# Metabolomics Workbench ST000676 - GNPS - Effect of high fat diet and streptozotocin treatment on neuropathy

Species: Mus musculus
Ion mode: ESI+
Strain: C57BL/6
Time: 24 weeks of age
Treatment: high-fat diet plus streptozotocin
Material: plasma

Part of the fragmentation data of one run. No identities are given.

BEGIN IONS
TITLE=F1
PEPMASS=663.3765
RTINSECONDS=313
663.367 100
59.063 8
646.385 7
495.259 6
303.155 5
421.248 5
646.449 4
369.360 3
646.501 3
617.188 3
END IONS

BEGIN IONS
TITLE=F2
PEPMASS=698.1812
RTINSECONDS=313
638.160 100
698.186 51
594.166 20
639.457 10
521.143 7
656.172 7
515.473 5
498.141 3
657.317 2
593.165 2
END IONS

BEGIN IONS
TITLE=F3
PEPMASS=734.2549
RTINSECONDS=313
616.177 100
674.229 23
456.313 5
638.153 4
455.311 4
END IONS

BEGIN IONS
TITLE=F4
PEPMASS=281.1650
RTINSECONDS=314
151.028 100
150.026 79
149.023 54
281.164 23
207.092 16
206.090 8
122.031 4
121.027 3
205.084 3
123.034 2
END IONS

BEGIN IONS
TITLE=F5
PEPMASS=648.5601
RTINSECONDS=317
391.286 100
355.263 74
373.275 71
648.558 55
509.325 14
631.521 7
631.554 6
337.247 5
619.173 5
337.265 4
END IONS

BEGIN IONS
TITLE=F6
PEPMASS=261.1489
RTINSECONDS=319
98.977 100
158.994 70
245.139 36
159.038 35
160.001 26
141.003 17
201.057 13
59.065 7
59.057 7
88.114 4
END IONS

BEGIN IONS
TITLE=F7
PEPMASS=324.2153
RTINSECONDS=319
324.215 100
149.022 67
279.163 31
205.086 18
279.172 14
282.190 7
101.062 7
306.164 6
279.099 6
57.075 4
END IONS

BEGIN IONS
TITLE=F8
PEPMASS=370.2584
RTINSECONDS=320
370.256 100
162.946 29
262.252 14
361.247 12
353.332 9
353.347 9
302.144 5
88.114 5
201.972 4
331.705 4
END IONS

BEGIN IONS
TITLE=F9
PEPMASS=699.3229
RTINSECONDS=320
639.162 100
657.167 13
682.408 11
595.176 11
522.140 9
681.552 9
579.543 5
638.174 5
522.157 5
638.149 4
END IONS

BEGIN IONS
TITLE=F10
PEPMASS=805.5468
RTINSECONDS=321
805.549 100
723.544 64
664.463 10
540.475 7
414.270 4
664.495 3
184.072 3
415.271 2
527.375 2
413.261 2
END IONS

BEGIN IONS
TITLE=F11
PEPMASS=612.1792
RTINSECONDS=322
281.050 100
612.172 100
355.072 84
297.083 53
595.145 30
223.063 18
207.033 15
371.104 12
299.063 10
373.080 9
END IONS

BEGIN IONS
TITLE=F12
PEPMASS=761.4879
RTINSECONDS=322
761.485 100
219.175 48
632.335 32
703.566 30
688.390 28
744.463 18
184.073 8
703.605 7
723.533 5
731.511 5
END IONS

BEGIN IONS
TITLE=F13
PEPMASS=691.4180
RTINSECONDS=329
184.073 100
413.268 84
691.414 56
185.077 32
301.141 30
186.078 13
673.564 5
124.999 2
END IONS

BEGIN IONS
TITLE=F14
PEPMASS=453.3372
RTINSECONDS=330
453.333 100
187.036 21
435.386 7
435.367 2
352.346 1
420.356 1
59.063 1
102.122 1
END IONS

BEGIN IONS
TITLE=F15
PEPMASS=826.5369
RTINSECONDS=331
826.542 100
808.582 14
767.465 12
643.471 11
184.073 3
621.480 1
END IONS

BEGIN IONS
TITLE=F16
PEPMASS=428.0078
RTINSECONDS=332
102.129 100
384.182 50
184.076 48
313.267 45
185.121 39
88.116 39
88.107 24
119.085 7
END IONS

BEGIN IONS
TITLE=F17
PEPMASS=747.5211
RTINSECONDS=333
689.563 100
301.142 96
747.516 50
469.366 50
184.071 27
END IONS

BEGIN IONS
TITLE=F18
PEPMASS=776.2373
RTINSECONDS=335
776.234 100
717.449 30
593.454 28
371.101 28
355.071 26
445.121 16
741.195 14
429.088 13
730.537 11
503.107 11
END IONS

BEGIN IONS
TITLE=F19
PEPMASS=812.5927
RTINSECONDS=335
754.542 100
812.586 57
184.073 11
END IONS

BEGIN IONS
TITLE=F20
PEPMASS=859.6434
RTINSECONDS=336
413.267 100
469.366 19
777.532 5
801.581 3
826.530 2
END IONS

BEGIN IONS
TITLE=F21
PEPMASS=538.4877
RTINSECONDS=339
538.485 100
451.380 41
88.112 38
503.414 15
480.260 10
409.334 8
521.429 7
521.139 6
391.321 5
435.181 5
END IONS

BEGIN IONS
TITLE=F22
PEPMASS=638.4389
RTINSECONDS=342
621.309 100
638.433 42
509.184 21
565.243 14
88.112 9
335.180 5
453.116 4
565.276 3
271.202 3
223.052 3
END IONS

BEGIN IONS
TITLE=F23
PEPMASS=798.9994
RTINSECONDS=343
184.074 100
756.556 70
391.283 45
781.534 28
778.534 22
780.544 16
496.343 10
476.336 10
149.022 10
219.180 7
END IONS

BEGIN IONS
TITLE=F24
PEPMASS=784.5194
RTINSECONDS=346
219.175 100
184.073 78
185.077 14
186.078 13
599.507 11
END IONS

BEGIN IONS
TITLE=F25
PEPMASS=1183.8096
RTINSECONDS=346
1183.817 100
756.564 86
780.560 69
778.538 52
757.561 51
779.543 45
830.573 41
781.561 32
831.576 27
826.539 27
END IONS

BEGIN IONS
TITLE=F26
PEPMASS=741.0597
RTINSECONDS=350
725.555 100
703.580 60
184.074 24
666.483 20
741.057 15
719.457 9
542.493 8
595.467 6
726.555 4
682.477 3
END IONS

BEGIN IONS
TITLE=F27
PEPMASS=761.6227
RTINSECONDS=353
703.579 100
761.613 32
184.074 23
END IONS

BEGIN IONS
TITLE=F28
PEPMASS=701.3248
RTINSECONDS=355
184.072 100
549.423 10
125.001 2
END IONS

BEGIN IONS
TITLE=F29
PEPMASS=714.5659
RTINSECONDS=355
703.574 100
573.490 60
184.073 59
666.486 34
542.488 12
599.486 3
712.315 3
542.517 3
520.487 3
704.573 2
END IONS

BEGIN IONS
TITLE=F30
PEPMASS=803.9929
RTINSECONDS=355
184.073 100
783.576 71
782.572 61
745.479 38
621.487 28
784.579 19
745.557 18
599.501 5
185.077 4
778.531 3
END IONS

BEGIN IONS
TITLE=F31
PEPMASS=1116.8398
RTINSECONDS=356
1116.830 100
725.558 82
726.572 45
804.550 26
666.481 10
703.586 6
806.560 5
805.592 5
782.572 5
543.483 5
END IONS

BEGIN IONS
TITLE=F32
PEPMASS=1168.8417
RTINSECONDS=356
1168.842 100
725.554 41
726.568 27
828.549 19
804.557 16
805.571 12
703.580 9
829.553 9
727.575 7
782.561 7
END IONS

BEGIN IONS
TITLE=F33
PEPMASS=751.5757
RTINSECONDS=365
751.578 100
692.503 25
568.507 12
546.549 1
184.070 1
END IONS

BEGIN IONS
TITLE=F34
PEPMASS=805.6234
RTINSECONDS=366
805.624 100
184.073 63
804.000 4
124.999 1
787.604 1
END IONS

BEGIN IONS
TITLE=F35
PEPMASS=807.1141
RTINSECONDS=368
184.073 100
185.075 12
125.000 11
804.003 5
86.097 5
804.999 5
184.962 4
496.342 3
166.063 2
END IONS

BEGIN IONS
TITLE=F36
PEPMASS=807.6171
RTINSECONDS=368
184.073 100
185.075 37
805.004 26
125.000 11
184.857 7
184.963 5
86.097 5
497.343 4
496.342 4
624.507 3
END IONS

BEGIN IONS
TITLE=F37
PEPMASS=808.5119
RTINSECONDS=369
184.073 100
185.076 48
186.077 28
806.003 16
125.000 8
86.097 4
497.345 3
END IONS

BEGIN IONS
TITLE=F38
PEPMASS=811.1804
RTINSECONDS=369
184.073 100
185.075 41
186.077 33
187.081 7
808.584 6
124.999 4
809.594 4
END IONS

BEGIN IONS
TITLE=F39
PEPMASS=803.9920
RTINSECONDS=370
783.574 100
782.567 92
184.073 49
784.580 26
745.482 16
621.487 15
185.077 5
END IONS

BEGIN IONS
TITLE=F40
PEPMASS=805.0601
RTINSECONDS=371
621.484 100
745.480 82
184.073 62
746.482 53
622.489 46
782.570 37
784.576 33
783.578 28
785.581 21
599.507 10
END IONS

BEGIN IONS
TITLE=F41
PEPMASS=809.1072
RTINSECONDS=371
184.073 100
185.076 26
186.077 10
124.999 4
806.002 2
END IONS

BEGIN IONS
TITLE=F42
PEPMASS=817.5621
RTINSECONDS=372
759.573 100
184.073 28
806.573 19
783.579 16
784.575 15
628.537 7
758.564 7
782.557 6
785.581 6
185.077 5
END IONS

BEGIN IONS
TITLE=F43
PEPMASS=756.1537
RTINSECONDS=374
184.073 100
615.534 10
125.000 5
END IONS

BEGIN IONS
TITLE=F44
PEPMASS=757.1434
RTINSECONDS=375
184.073 100
END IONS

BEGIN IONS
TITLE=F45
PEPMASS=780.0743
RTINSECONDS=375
759.574 100
758.570 68
760.578 55
184.072 47
721.480 10
597.487 8
185.076 5
END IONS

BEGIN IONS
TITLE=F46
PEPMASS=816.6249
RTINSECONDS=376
758.572 100
816.618 25
184.072 13
782.572 4
783.583 3
END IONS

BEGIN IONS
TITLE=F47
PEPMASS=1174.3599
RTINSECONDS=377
782.566 100
758.574 83
783.573 65
781.552 47
1174.352 44
808.591 35
780.545 31
832.594 27
184.072 25
784.566 24
END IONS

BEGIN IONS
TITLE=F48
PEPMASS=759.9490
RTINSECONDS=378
184.073 100
185.076 37
757.156 14
125.000 10
184.962 5
86.098 4
497.345 4
496.341 3
184.857 3
576.509 2
END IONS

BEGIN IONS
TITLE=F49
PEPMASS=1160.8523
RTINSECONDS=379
780.554 100
758.572 75
1160.847 63
804.552 55
781.556 54
782.567 41
759.573 35
805.561 27
783.576 17
184.073 11
END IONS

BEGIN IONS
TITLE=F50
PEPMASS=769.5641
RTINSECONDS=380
758.572 100
184.072 27
600.507 15
721.485 15
597.488 8
759.575 5
185.074 2
575.493 2
END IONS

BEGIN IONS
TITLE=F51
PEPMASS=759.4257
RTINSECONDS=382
184.073 100
185.075 37
757.154 10
124.999 5
END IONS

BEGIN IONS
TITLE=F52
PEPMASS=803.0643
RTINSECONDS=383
803.053 100
526.329 9
502.314 7
785.612 6
504.331 5
478.348 5
784.609 5
219.176 4
504.353 4
601.534 4
END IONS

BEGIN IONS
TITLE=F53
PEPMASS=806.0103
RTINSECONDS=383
785.589 100
184.073 85
784.588 68
786.594 33
747.492 31
623.501 23
601.517 5
185.076 4
803.995 2
622.494 2
END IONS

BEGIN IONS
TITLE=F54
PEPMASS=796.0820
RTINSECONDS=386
784.589 100
785.591 90
184.073 81
796.079 20
747.497 14
748.500 11
623.504 10
624.508 8
790.583 4
786.600 3
END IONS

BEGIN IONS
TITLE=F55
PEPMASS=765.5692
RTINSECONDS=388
580.541 100
579.537 22
624.510 4
END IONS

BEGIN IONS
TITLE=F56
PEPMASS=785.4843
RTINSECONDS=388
184.073 100
185.076 37
783.090 21
125.000 10
184.963 6
497.345 5
184.857 4
86.098 4
496.342 4
602.525 3
END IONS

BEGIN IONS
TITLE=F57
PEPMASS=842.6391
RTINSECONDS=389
784.589 100
842.640 22
184.073 10
END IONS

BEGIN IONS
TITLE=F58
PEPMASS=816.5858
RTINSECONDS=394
816.594 100
184.073 13
758.568 11
675.535 3
756.553 3
605.549 1
757.528 1
813.984 1
760.586 1
END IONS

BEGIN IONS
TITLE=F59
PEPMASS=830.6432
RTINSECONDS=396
772.587 100
184.073 11
771.498 5
647.497 5
END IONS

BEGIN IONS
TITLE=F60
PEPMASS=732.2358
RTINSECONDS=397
184.073 100
185.077 12
714.611 3
591.538 3
125.000 2
730.277 2
END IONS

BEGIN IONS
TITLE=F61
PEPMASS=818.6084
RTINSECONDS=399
818.612 100
760.588 87
184.074 21
END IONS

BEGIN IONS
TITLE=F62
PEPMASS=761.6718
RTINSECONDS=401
184.073 100
185.075 44
759.164 24
125.000 11
184.857 7
497.345 5
86.097 5
184.965 4
578.523 3
496.339 3
END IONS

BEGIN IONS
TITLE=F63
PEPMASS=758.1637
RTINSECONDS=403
184.074 100
185.076 5
124.999 2
END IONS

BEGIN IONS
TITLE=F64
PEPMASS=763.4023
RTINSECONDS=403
184.074 100
185.076 48
186.078 35
761.160 7
187.081 5
125.000 3
END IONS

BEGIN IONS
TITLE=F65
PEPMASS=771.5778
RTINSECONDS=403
760.590 100
184.073 68
723.495 13
185.077 9
599.502 8
761.590 5
577.527 3
END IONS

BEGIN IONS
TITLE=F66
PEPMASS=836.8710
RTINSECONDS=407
184.072 100
185.075 52
186.077 26
833.944 16
124.999 7
86.097 3
END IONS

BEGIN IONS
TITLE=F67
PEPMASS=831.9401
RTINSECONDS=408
811.607 100
810.601 98
773.509 48
649.513 42
184.073 36
812.606 19
185.078 4
627.537 3
829.916 2
END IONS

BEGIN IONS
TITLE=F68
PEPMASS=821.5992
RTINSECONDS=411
810.603 100
184.073 18
773.517 12
811.611 11
649.517 11
812.614 11
813.607 6
814.614 2
END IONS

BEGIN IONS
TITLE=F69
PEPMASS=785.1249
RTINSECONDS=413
184.072 100
124.997 9
185.079 8
760.599 5
186.072 4
782.116 4
END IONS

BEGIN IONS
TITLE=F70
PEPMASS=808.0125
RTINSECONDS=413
787.607 100
786.604 78
184.073 36
788.603 34
749.512 8
625.520 5
185.075 4
END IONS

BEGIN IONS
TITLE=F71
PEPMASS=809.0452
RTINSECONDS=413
749.511 100
184.073 92
625.518 85
788.611 73
787.609 72
786.603 54
789.615 44
603.538 27
626.518 18
750.530 17
END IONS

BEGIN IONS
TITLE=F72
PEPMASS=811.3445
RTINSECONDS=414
184.072 100
185.075 32
809.017 11
124.999 7
86.097 3
525.373 3
524.367 3
END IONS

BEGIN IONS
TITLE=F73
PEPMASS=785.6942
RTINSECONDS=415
184.073 100
784.096 5
185.077 4
125.000 3
END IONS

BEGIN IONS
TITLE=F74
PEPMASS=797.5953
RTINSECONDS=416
786.603 100
184.073 27
749.513 13
625.518 9
628.540 8
787.610 4
788.611 2
603.536 2
END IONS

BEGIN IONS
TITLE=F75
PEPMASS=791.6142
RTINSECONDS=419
791.623 100
650.522 30
786.609 21
774.604 20
748.500 17
184.073 15
629.595 7
787.607 6
186.080 4
185.078 4
END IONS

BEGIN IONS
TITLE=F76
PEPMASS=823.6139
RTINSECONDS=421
812.620 100
823.617 59
184.073 15
775.532 12
813.621 10
651.535 9
811.616 4
814.627 3
810.607 3
END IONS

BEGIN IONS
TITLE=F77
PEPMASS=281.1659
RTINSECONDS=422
151.028 100
150.026 94
149.023 72
281.165 27
207.093 23
206.094 8
122.030 6
121.027 4
205.087 4
94.039 3
END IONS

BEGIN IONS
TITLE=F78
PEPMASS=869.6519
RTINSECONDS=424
811.606 100
812.623 15
786.597 14
184.073 12
810.584 6
768.575 3
812.592 2
813.585 2
810.624 2
END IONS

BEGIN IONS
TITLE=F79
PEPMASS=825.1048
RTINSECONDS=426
184.073 100
813.625 19
814.628 16
812.618 14
825.117 7
815.630 6
185.076 6
820.628 4
124.999 3
821.998 3
END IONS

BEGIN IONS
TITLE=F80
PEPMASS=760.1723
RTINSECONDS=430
184.073 100
185.077 6
124.999 3
END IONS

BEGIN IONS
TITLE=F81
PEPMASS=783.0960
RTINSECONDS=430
184.073 100
762.592 57
783.087 41
599.559 25
722.541 20
723.540 19
763.609 13
723.564 10
764.635 8
598.547 8
END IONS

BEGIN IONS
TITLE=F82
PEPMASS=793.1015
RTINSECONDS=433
184.073 100
793.108 65
186.077 40
185.077 36
784.586 25
652.539 25
785.625 21
774.640 16
773.641 15
762.602 10
END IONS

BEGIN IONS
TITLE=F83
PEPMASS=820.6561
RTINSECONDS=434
762.605 100
184.073 21
761.537 5
END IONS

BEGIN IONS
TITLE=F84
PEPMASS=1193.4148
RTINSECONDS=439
1193.402 100
810.602 79
788.618 58
833.650 43
811.648 18
811.598 15
807.649 12
834.652 9
785.649 9
184.073 8
END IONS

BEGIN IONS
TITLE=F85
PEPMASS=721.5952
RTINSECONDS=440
580.539 100
579.536 20
END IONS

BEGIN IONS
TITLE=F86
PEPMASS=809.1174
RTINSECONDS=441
749.564 100
809.115 97
625.574 70
748.562 57
184.072 36
751.520 27
624.570 25
627.527 18
750.573 17
784.586 16
END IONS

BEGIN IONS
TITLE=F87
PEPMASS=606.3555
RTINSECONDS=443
279.115 100
336.182 93
280.118 88
335.178 73
272.210 47
223.052 40
550.259 39
271.206 36
494.195 24
224.056 22
END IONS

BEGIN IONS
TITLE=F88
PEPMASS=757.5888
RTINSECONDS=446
739.630 100
577.576 43
264.270 16
265.272 12
559.565 11
616.570 9
576.572 8
595.584 7
561.579 2
558.564 2
END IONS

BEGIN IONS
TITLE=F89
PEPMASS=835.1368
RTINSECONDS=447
184.072 100
814.634 89
835.126 34
776.625 27
775.583 16
777.616 13
776.594 12
652.561 9
651.590 8
651.542 7
END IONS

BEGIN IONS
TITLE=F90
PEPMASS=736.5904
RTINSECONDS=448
736.586 100
369.354 66
351.218 12
618.188 9
719.562 9
719.584 5
579.525 5
718.446 4
617.170 4
611.273 4
END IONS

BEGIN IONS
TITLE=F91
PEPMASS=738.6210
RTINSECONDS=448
738.627 100
369.353 32
264.268 10
703.577 10
558.571 5
335.219 4
721.558 4
721.590 3
317.212 3
685.559 2
END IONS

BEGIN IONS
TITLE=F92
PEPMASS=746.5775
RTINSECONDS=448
605.551 100
184.073 17
END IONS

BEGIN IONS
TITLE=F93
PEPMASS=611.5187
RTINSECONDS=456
576.505 100
340.292 19
312.261 19
314.275 19
338.276 19
313.274 18
339.290 18
311.257 16
337.272 12
356.070 11
END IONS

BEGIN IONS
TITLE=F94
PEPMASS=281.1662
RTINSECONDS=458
151.028 100
150.026 85
149.022 56
281.163 29
207.089 20
206.088 7
205.086 4
121.029 4
123.030 3
239.152 2
END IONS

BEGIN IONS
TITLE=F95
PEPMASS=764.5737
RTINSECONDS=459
764.574 100
663.454 14
579.535 12
102.128 12
607.392 4
551.328 2
101.106 2
623.575 1
495.263 1
762.140 1
END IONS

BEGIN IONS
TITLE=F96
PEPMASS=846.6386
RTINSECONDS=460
788.675 100
846.642 91
184.073 19
787.671 6
787.570 5
END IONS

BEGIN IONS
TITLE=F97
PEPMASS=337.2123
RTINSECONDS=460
59.062 100
279.093 9
END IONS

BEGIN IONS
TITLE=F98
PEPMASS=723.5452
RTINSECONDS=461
663.456 100
607.399 15
664.461 6
551.327 5
495.265 4
59.061 3
551.350 2
END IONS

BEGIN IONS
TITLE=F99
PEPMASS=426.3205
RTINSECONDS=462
426.318 100
162.947 13
417.310 11
264.272 9
222.023 6
118.927 3
136.930 2
264.285 1
END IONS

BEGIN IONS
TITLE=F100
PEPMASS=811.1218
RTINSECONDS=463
751.581 100
627.593 57
184.072 29
750.578 21
752.597 20
626.580 18
628.596 12
787.682 8
811.130 5
604.609 5
END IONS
